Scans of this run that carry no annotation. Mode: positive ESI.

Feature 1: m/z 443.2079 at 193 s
BEGIN PEAKS
117.0334  4
145.0285  32
146.0318  25
147.0339  10
177.0547  100
178.0581  97
179.0600  59
249.1306  4
265.1544  18
266.1577  27
267.1601  29
443.2082  5
END PEAKS

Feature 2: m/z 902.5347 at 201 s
BEGIN PEAKS
86.0965  4
177.0549  8
207.0656  3
447.1903  11
448.1927  4
477.2006  10
478.2054  9
559.3598  8
646.3943  8
692.3939  3
759.4323  3
789.4437  11
872.5143  3
902.5316  100
END PEAKS

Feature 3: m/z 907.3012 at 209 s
BEGIN PEAKS
177.0545  5
205.0473  100
455.1309  32
469.1464  16
889.2877  6
907.3022  25
END PEAKS

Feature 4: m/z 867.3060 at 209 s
BEGIN PEAKS
86.0967  15
167.0703  51
173.0597  9
177.0549  21
179.0699  7
181.0495  43
217.0863  7
219.0660  17
233.0809  7
337.1068  7
365.1039  23
369.1336  9
397.1288  100
441.1542  9
END PEAKS

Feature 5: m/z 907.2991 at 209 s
BEGIN PEAKS
177.0538  11
205.0473  100
425.1185  6
455.1293  30
469.1472  22
907.2925  17
END PEAKS

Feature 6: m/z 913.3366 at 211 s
BEGIN PEAKS
106.0263  7
137.0686  6
242.0795  15
256.0941  7
287.1363  19
463.1842  100
895.3275  7
913.3384  40
END PEAKS

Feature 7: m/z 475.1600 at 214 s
BEGIN PEAKS
117.0335  4
145.0285  32
177.0547  100
178.9894  5
211.0157  23
265.1545  9
282.0885  6
299.1151  22
END PEAKS

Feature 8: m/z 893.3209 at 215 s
BEGIN PEAKS
177.0541  10
205.0472  100
218.0562  5
232.0712  6
249.0740  6
439.1382  6
445.1497  7
453.1526  5
459.1625  12
893.3221  67
END PEAKS

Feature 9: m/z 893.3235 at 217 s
BEGIN PEAKS
86.0966  10
136.0755  8
177.0541  19
205.0473  100
214.1562  5
217.1341  13
218.0561  6
245.1287  4
323.0912  6
355.2355  4
445.1468  6
459.1616  13
539.2870  5
893.3240  73
END PEAKS

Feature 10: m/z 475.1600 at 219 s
BEGIN PEAKS
145.0285  29
177.0547  100
211.0161  5
282.0890  7
299.1150  18
END PEAKS

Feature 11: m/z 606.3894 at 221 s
BEGIN PEAKS
86.0966  27
88.0392  4
132.1017  19
210.1126  9
212.1283  12
230.1391  48
248.1491  14
258.1336  47
276.1440  100
277.2153  10
504.3300  12
534.3444  8
552.3527  10
570.3644  8
END PEAKS

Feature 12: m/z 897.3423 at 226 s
BEGIN PEAKS
106.0264  6
137.0686  6
242.0790  16
256.0946  8
287.1361  19
463.1842  100
897.3430  51
END PEAKS

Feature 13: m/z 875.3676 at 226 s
BEGIN PEAKS
137.0598  12
145.0285  16
167.0704  19
177.0548  100
181.0495  4
205.0474  9
291.1336  19
417.1552  5
565.2072  8
593.2018  7
681.3028  8
END PEAKS

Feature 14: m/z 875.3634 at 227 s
BEGIN PEAKS
137.0598  11
145.0284  16
167.0703  20
177.0547  100
181.0489  5
205.0473  12
291.1333  19
417.1556  5
550.1830  4
565.2090  9
593.2015  7
681.3025  9
END PEAKS

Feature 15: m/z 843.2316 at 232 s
BEGIN PEAKS
86.0966  5
145.0282  13
177.0547  45
199.0362  4
329.0869  3
335.0913  3
343.0781  31
390.9717  3
487.9113  3
537.1320  5
555.1483  32
579.1415  5
597.1599  27
843.2307  100
END PEAKS

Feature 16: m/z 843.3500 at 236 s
BEGIN PEAKS
145.0286  23
177.0547  100
213.0554  13
265.1551  8
335.0914  17
353.1016  11
367.1198  12
END PEAKS

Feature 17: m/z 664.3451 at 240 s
BEGIN PEAKS
76.0219  5
99.0804  11
109.1012  5
137.0958  11
151.1119  51
162.0222  11
177.0328  5
177.1276  11
179.0482  28
275.2019  21
293.2110  15
307.2263  100
308.0900  23
END PEAKS

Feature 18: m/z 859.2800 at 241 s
BEGIN PEAKS
86.0966  8
131.0896  6
145.0286  6
147.0443  9
177.0547  22
204.0392  37
205.0471  100
216.0389  12
220.9980  5
232.0709  19
552.1874  6
601.2006  6
841.2407  6
859.2764  51
END PEAKS

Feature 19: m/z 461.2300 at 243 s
BEGIN PEAKS
148.9976  66
317.2067  7
335.2191  100
461.2275  30
END PEAKS

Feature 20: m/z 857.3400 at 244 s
BEGIN PEAKS
86.0967  9
91.9246  5
98.0602  5
137.0602  6
145.0287  32
147.0438  53
167.0702  8
177.0549  100
233.1198  4
479.2843  5
486.5902  4
550.1821  41
664.2657  6
681.3040  50
END PEAKS

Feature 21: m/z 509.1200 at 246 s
BEGIN PEAKS
178.9895  100
211.0158  65
282.0889  9
299.1164  6
325.0947  27
END PEAKS

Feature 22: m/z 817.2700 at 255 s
BEGIN PEAKS
117.0336  8
145.0285  43
167.0703  5
177.0547  100
181.0496  22
401.1229  13
817.2749  8
END PEAKS

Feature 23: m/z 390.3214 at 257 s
BEGIN PEAKS
81.0701  74
96.9496  39
160.8365  42
179.1414  43
227.1632  100
235.1469  45
260.8560  45
277.2164  56
END PEAKS

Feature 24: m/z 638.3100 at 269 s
BEGIN PEAKS
112.9132  5
134.0461  6
278.0735  8
309.1308  7
331.2210  6
365.2122  7
491.2529  13
509.2647  72
570.1968  6
597.5984  7
613.3925  6
638.3067  100
END PEAKS

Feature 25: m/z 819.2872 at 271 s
BEGIN PEAKS
86.0967  5
117.0343  6
145.0284  50
167.0706  7
177.0549  100
181.0491  20
191.0704  19
457.4653  5
END PEAKS

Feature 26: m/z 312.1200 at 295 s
BEGIN PEAKS
140.1432  4
238.0864  100
277.2154  5
280.0966  69
294.2423  6
312.1226  35
END PEAKS

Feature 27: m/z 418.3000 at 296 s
BEGIN PEAKS
110.0714  100
156.0770  66
372.3012  7
END PEAKS

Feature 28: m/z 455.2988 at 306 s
BEGIN PEAKS
155.0105  6
283.2823  9
313.2733  13
314.2766  100
394.2438  4
455.2982  98
END PEAKS

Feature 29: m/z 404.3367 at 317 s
BEGIN PEAKS
89.0420  41
95.0855  4
97.1013  11
100.0756  5
148.0791  100
264.2685  8
277.2165  9
282.2792  21
300.2892  20
309.2427  9
338.3039  5
356.3169  6
372.2199  8
386.3072  7
END PEAKS

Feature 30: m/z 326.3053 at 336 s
BEGIN PEAKS
81.0700  20
83.0854  11
87.0440  13
95.0856  18
98.8560  10
109.1006  12
121.1014  17
135.9206  11
186.2203  11
213.1239  13
308.2629  19
308.2952  21
309.2775  57
326.3083  100
END PEAKS

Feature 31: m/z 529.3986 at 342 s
BEGIN PEAKS
81.0703  6
86.0967  6
93.0702  7
95.0859  11
269.1259  6
416.3141  14
437.3435  8
454.4745  6
529.3941  100
END PEAKS

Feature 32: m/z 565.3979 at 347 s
BEGIN PEAKS
154.0840  3
188.0683  12
262.2531  4
263.2561  6
282.2788  1
310.3095  2
418.3293  5
434.3049  1
452.3142  16
565.3981  100
END PEAKS

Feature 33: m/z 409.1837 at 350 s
BEGIN PEAKS
81.0701  4
95.0857  8
109.1015  5
116.0529  84
172.1154  100
204.0878  21
391.3569  6
END PEAKS

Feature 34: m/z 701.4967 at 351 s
BEGIN PEAKS
88.9746  1
115.1394  1
120.0810  4
192.0432  1
279.1696  1
349.2348  20
375.2500  2
405.2621  12
701.4968  100
END PEAKS

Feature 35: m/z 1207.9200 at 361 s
BEGIN PEAKS
195.0992  15
235.1306  11
335.2190  52
615.4601  100
END PEAKS

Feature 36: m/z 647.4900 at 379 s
BEGIN PEAKS
95.0861  1
313.2747  2
334.2087  1
335.2189  16
367.1110  2
391.2463  12
423.1739  3
479.2346  4
535.2978  6
547.3984  1
591.3593  6
647.4885  100
END PEAKS

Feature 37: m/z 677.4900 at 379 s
BEGIN PEAKS
95.0856  1
179.1436  1
227.1838  1
253.1367  1
313.2744  1
327.3597  1
365.2301  25
421.2565  14
579.5859  1
671.7689  1
677.4973  100
END PEAKS

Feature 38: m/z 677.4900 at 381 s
BEGIN PEAKS
216.0613  5
221.8894  4
280.2903  4
313.0123  5
317.6655  4
354.7707  4
365.2292  32
421.2556  18
677.4975  100
END PEAKS

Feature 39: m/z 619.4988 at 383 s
BEGIN PEAKS
110.9377  3
233.9344  3
311.2563  2
335.2202  11
339.1913  31
619.4996  100
END PEAKS

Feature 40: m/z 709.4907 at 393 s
BEGIN PEAKS
134.9820  40
575.5065  6
597.4886  45
641.5133  100
709.4818  15
END PEAKS

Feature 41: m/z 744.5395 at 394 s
BEGIN PEAKS
216.1380  5
262.1441  4
305.1697  4
308.1495  13
413.2062  4
460.2642  5
489.3148  5
502.2112  4
572.3959  14
623.4401  4
684.5144  7
744.5406  100
END PEAKS

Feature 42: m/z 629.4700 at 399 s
BEGIN PEAKS
95.0857  1
313.2737  3
317.2086  24
373.2354  14
629.4756  100
END PEAKS

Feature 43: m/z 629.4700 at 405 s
BEGIN PEAKS
313.2733  2
317.1741  2
317.2089  29
373.2349  10
629.4733  100
END PEAKS

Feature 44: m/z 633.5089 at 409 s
BEGIN PEAKS
168.1693  3
249.1470  18
281.1738  3
294.7879  3
349.2345  52
360.1141  3
374.7871  3
391.4753  3
441.5266  3
456.1421  3
633.5076  100
END PEAKS

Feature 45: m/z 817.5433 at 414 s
BEGIN PEAKS
95.0858  3
380.0324  2
390.1974  2
427.0790  2
535.2870  16
537.3028  12
817.5443  100
END PEAKS

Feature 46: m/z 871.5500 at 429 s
BEGIN PEAKS
521.3070  11
523.3252  14
803.5663  100
END PEAKS

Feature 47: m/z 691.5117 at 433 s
BEGIN PEAKS
79.8903  2
462.6637  2
467.2623  4
576.5067  14
579.3870  15
691.5127  100
END PEAKS

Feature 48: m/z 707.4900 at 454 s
BEGIN PEAKS
383.1401  4
439.2026  7
440.2070  9
495.2648  8
496.2700  19
552.3326  13
608.3958  14
639.4963  100
664.4565  9
END PEAKS

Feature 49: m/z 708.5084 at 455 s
BEGIN PEAKS
327.0771  9
383.1407  29
439.2032  50
495.2660  100
551.3284  50
607.3913  54
640.4990  12
663.4538  40
END PEAKS

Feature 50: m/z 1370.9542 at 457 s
BEGIN PEAKS
383.1409  21
384.1440  4
439.2039  59
440.2057  20
495.2657  100
496.2695  61
551.3267  45
552.3311  32
607.3893  38
608.3934  34
663.4548  70
664.4571  70
708.5095  4
709.5106  6
END PEAKS

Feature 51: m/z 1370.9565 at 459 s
BEGIN PEAKS
327.0793  5
383.1403  15
439.2035  47
495.2660  100
551.3282  50
552.3323  4
607.3922  45
663.4549  72
708.5123  5
END PEAKS

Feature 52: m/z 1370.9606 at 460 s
BEGIN PEAKS
86.0356  5
337.9534  5
383.1417  11
439.2022  44
475.5087  6
495.2000  7
495.2664  90
551.3256  49
607.3893  78
663.4574  100
708.5082  7
800.2408  6
961.2955  6
1327.8552  6
END PEAKS

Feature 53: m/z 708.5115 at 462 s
BEGIN PEAKS
107.1329  6
120.9690  5
244.1303  6
265.8220  5
278.0414  6
334.2653  6
383.1418  34
439.2035  59
461.3497  6
495.2674  100
551.3275  71
607.3914  68
620.1024  6
663.4520  61
END PEAKS

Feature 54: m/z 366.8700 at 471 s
BEGIN PEAKS
90.9766  100
220.9342  22
338.8045  15
END PEAKS

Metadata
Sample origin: Zea mays, Bacillus subtilis
Instrument: Q-Exactive
Preparation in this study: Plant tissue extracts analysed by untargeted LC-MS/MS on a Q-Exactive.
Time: time point T4
Material: seed
Title: Corn Time Laps II
Repository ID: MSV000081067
